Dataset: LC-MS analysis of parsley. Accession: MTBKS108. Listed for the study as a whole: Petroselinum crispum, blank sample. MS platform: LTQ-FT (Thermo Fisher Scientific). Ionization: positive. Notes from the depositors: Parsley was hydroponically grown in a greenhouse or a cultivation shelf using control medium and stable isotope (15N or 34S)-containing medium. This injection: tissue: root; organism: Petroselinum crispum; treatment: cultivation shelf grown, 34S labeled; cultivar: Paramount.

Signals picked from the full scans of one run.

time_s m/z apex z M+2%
5220 959.676 1.7e5 - -
5220 518.464 1.6e5 - -
5220 502.655 1.6e5 - -
5220 789.870 1.6e5 - -
5220 1382.232 1.4e5 - -
5220 689.493 1.4e5 1 -
5220 481.134 1.3e5 - -
5220 1125.873 1.3e5 - -
5221 745.519 1.7e6 1 15
5221 671.483 8.1e5 1 10
5221 1010.703 5.5e5 1 -
5221 750.525 3.3e5 1 15
5221 552.913 2.7e5 - -
5221 1022.725 2.5e5 1 -
5221 562.953 2.3e5 - -
5221 562.073 2.2e5 - -
5221 573.373 2.0e5 - -
5221 470.342 1.9e5 - -
5221 747.088 1.8e5 - -
5221 561.196 1.8e5 - -
5221 967.423 1.8e5 - -
5221 502.650 1.7e5 - -
5221 675.751 1.7e5 - -
5221 612.646 1.5e5 - -
5221 748.643 1.5e5 - -
5221 1193.833 1.3e5 1 -
5223 727.507 8.3e6 1 11
5223 768.535 2.9e6 1 15
5223 969.676 2.8e6 1 23
5223 485.341 2.6e6 1 6
5223 599.388 1.5e6 1 12
5223 544.378 1.5e6 1 7
5223 526.368 9.9e5 1 -
5223 581.378 3.8e5 1 -
5223 617.399 3.8e5 1 13
5223 913.651 3.4e5 1 -
5223 755.431 3.1e5 1 16
5223 653.472 2.7e5 1 13
5223 823.545 2.7e5 1 30
5223 992.693 1.6e5 - -
5223 815.540 1.5e5 1 -
5223 713.513 1.4e5 1 -
5223 882.582 1.3e5 - -
5224 709.498 1.7e6 1 16
5224 987.688 1.2e6 1 29
5224 786.546 1.2e6 1 15
5224 951.666 8.3e5 1 -
5224 841.556 6.3e5 1 22
5224 467.331 5.8e5 1 8
5224 1211.844 4.6e5 1 -
5224 284.201 3.9e5 1 -
5224 1028.714 3.4e5 1 33
5224 614.338 2.7e5 - -
5224 1230.858 2.4e5 1 -
5224 552.905 2.3e5 - -
5224 614.326 2.2e5 - -
5224 762.546 2.1e5 - -
5224 691.114 2.0e5 - -
5224 552.896 2.0e5 - -
5224 502.643 1.6e5 - -
5224 560.321 1.5e5 - -
5224 954.677 1.4e5 1 -
5226 503.352 7.0e5 - -
5226 640.415 3.8e5 1 -
5226 859.567 2.8e5 - -
5226 751.527 2.1e5 1 -
5226 677.024 1.8e5 - -
5226 768.506 1.6e5 1 -
5226 563.836 1.4e5 - -
5226 1382.207 1.3e5 - -
5226 543.362 1.3e5 - -
5227 712.509 2.9e5 - -
5227 357.221 2.5e5 1 -
5227 750.205 2.0e5 - -
5227 1012.710 1.9e5 - -
5228 614.366 3.0e5 - -
5228 552.931 2.6e5 - -
5228 691.160 2.6e5 - -
5228 508.358 1.9e5 - -
5230 398.248 1.3e5 - -
5232 614.341 1.7e5 - -
5234 379.211 3.6e5 1 -
5234 691.098 1.5e5 - -
5234 552.883 1.4e5 - -
5235 621.379 2.4e5 1 11
5235 552.911 1.3e5 - -
5236 396.238 3.8e5 1 -
5236 401.193 1.8e5 1 -
5238 417.167 1.5e5 1 -
5241 473.214 1.4e5 1 -
5248 433.222 4.3e5 1 3
5274 436.233 3.1e5 1 -
5274 801.385 1.7e5 1 12
5276 401.195 2.9e6 1 2
5276 419.206 1.2e6 1 2
5278 854.432 2.7e5 1 14
5370 991.673 1.9e5 1 16
5372 496.339 2.6e6 1 -
5395 372.217 1.6e5 1 3
5404 810.416 1.6e5 1 11
5420 522.354 1.5e6 - -
5425 523.358 3.3e5 1 -
5428 834.640 1.6e5 1 14
5442 840.426 2.0e5 1 10
5464 617.431 1.4e5 1 8
5488 810.415 5.4e5 1 10
5498 473.253 1.4e5 1 4
5561 474.379 1.5e5 1 3
5573 473.253 1.4e5 1 5
5600 522.355 2.8e5 - -
5623 827.385 1.3e5 1 15
5693 326.211 4.0e5 1 3
5822 610.184 1.5e5 1 28
5842 603.416 1.9e5 1 11
5844 328.227 2.2e5 1 -
5966 512.389 4.6e5 1 6
5966 309.232 2.9e5 1 -
5966 640.570 1.5e5 1 -
5968 738.561 3.9e5 1 15
5968 641.508 2.7e5 1 16
5969 697.534 1.3e6 1 11
5969 471.362 1.1e6 1 6
5969 268.206 9.7e5 1 2
5969 715.545 3.6e5 1 13
5969 783.647 3.2e5 1 -
5970 666.603 3.9e5 1 6
5970 453.352 3.4e5 1 7
5970 643.588 1.5e5 - -
5972 824.674 2.0e5 1 19
5978 639.557 1.5e5 - -
6017 603.416 2.0e5 1 7
6020 467.279 2.2e5 1 -
6029 619.447 1.3e6 1 6
6038 449.269 1.8e5 1 -
6048 409.274 4.3e5 1 3
6048 426.300 2.3e5 1 -
6048 454.332 2.0e5 1 -
6048 447.230 1.4e5 1 7
6051 505.235 1.3e5 1 -
6053 484.306 5.9e5 1 4
6053 950.579 4.9e5 1 19
6053 393.242 1.7e5 1 -
6056 803.501 1.5e5 1 19
6056 798.547 1.4e5 1 18
6058 391.263 1.9e6 1 3
6058 436.321 7.1e5 1 4
6058 422.305 2.0e5 1 -
6058 408.290 2.0e5 1 3
6058 429.219 2.0e5 1 7
6058 413.245 1.4e5 1 -
6058 819.476 1.3e5 1 -
6067 409.274 3.4e5 1 3
6067 426.300 1.4e5 1 -
6072 538.389 1.5e5 1 -
6113 810.417 1.9e5 1 12
6120 603.416 2.7e5 1 8
6120 391.263 1.6e5 1 -
6150 607.256 5.8e5 1 5
6151 603.416 1.9e5 1 -
6172 764.412 1.6e5 1 10
6186 538.390 1.8e5 1 6
6190 468.348 2.6e5 1 -
6190 423.290 2.2e5 1 -
6213 600.419 1.9e5 1 9
6217 609.272 1.5e5 1 -
6231 599.410 2.7e5 1 -
6242 807.533 9.9e5 1 15
6242 375.268 9.6e5 1 3
6242 415.261 6.8e5 1 4
6242 431.235 3.9e5 1 7
6242 424.321 2.6e5 1 -
6242 823.507 2.6e5 1 13
6242 438.337 1.7e5 1 -
6243 410.306 2.1e5 1 -
6247 837.544 7.1e5 1 16
6247 853.519 1.5e5 1 17
6248 609.271 2.6e5 1 8
6248 589.410 1.6e5 1 -
6250 454.332 2.5e5 1 5
6252 423.289 1.6e6 1 3
6252 461.245 3.6e5 1 6
6252 468.348 2.4e5 1 -
6253 445.271 7.7e5 1 3
6253 867.554 6.5e5 1 19
6271 850.253 1.9e5 1 47
